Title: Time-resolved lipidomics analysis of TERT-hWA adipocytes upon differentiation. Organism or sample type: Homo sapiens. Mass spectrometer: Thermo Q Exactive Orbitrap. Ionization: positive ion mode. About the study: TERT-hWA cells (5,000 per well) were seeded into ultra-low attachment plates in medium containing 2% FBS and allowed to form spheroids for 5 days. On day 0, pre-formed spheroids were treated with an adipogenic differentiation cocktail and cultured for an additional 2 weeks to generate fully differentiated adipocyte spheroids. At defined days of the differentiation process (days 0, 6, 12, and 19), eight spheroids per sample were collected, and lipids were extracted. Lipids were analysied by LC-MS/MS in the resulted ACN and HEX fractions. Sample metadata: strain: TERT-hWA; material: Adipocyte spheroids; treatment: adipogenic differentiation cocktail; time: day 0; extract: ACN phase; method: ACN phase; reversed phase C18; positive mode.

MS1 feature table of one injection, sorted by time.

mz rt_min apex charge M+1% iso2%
522.772 33.11 1.1e4 - - -
348.887 33.11 9.7e3 - - -
404.849 33.11 9.6e3 - - -
278.902 33.15 5.9e4 - - -
390.814 33.15 1.7e4 - - -
351.855 33.15 9.8e3 - - -
658.705 33.15 7.9e3 - - -
420.834 33.20 2.6e4 - - -
312.852 33.20 2.2e4 - - -
386.796 33.20 1.5e4 - - -
470.892 33.20 1.5e4 - - -
434.796 33.20 1.2e4 - - -
280.899 33.20 1.1e4 - - -
428.797 33.20 1.1e4 - - -
612.823 33.20 1.1e4 - - -
329.325 33.25 1.0e4 - - -
398.813 33.25 9.8e3 - - -
354.843 33.25 9.5e3 - - -
352.846 33.29 4.2e4 - - -
270.972 33.29 2.8e4 - - -
402.903 33.29 1.9e4 - - -
472.795 33.29 1.4e4 - - -
646.730 33.29 1.1e4 - - -
377.842 33.29 1.1e4 - - -
404.808 33.29 1.1e4 - - -
538.879 33.29 1.0e4 - - -
408.860 33.29 9.7e3 - - -
330.863 33.34 3.3e4 - - -
476.848 33.34 1.8e4 - - -
544.835 33.34 1.2e4 - - -
482.804 33.34 1.1e4 - - -
262.916 33.34 9.5e3 - - -
251.941 33.34 9.2e3 - - -
618.777 33.34 8.6e3 - - -
656.748 33.34 8.4e3 - - -
334.916 33.38 1.4e4 - - -
285.891 33.38 1.1e4 - - -
309.855 33.38 9.2e3 - - -
280.176 33.43 1.1e4 - - -
262.202 33.43 8.4e3 - - -
342.228 33.47 1.1e4 - - -
341.978 33.47 8.5e3 - - -
652.688 33.47 8.3e3 - - -
480.841 33.47 7.2e3 - - -
346.259 33.52 1.2e4 - - -
258.930 33.57 1.4e4 - - -
714.719 33.57 1.0e4 - - -
702.745 33.57 9.5e3 - - -
388.234 33.57 9.5e3 - - -
380.265 33.61 8.3e3 - - -
498.783 33.66 1.5e4 - - -
386.254 33.66 9.5e3 - - -
402.250 33.66 9.5e3 - - -
284.171 33.66 7.9e3 - - -
439.830 33.70 1.5e4 - - -
360.906 33.70 1.0e4 - - -
377.883 33.70 8.1e3 - - -
622.738 33.75 1.6e4 - - -
329.889 33.75 1.2e4 - - -
282.171 33.75 1.2e4 - - -
341.862 33.75 9.9e3 - - -
600.672 33.75 9.8e3 - - -
344.035 33.75 8.3e3 - - -
526.768 33.75 8.2e3 - - -
430.794 33.79 2.8e4 - - -
660.684 33.79 1.2e4 - - -
453.801 33.79 1.1e4 - - -
368.265 33.79 9.8e3 - - -
338.254 33.79 9.0e3 - - -
455.802 33.84 1.2e4 - - -
283.867 33.84 1.1e4 - - -
442.753 33.84 9.2e3 - - -
304.300 33.84 9.1e3 - - -
374.218 33.84 8.7e3 - - -
296.186 33.84 8.2e3 - - -
460.271 33.84 8.2e3 - - -
279.033 33.88 1.5e4 - - -
704.649 33.88 1.4e4 - - -
446.766 33.88 1.2e4 - - -
726.631 33.88 1.1e4 - - -
265.181 33.88 9.1e3 - - -
518.752 33.93 2.1e4 - - -
566.771 33.93 1.5e4 - - -
638.702 33.93 1.4e4 - - -
307.247 33.93 1.0e4 - - -
356.849 33.93 9.4e3 - - -
464.287 33.93 8.8e3 - - -
491.812 33.93 8.6e3 - - -
364.862 33.93 7.6e3 - - -
634.757 33.97 1.3e4 - - -
260.002 33.97 1.1e4 - - -
372.239 33.97 9.5e3 - - -
311.222 33.97 8.9e3 - - -
315.909 34.02 1.2e4 - - -
578.690 34.02 1.1e4 - - -
624.733 34.02 9.7e3 - - -
409.849 34.02 9.3e3 - - -
389.947 34.02 8.3e3 - - -
379.937 34.06 1.6e4 - - -
292.943 34.06 1.4e4 - - -
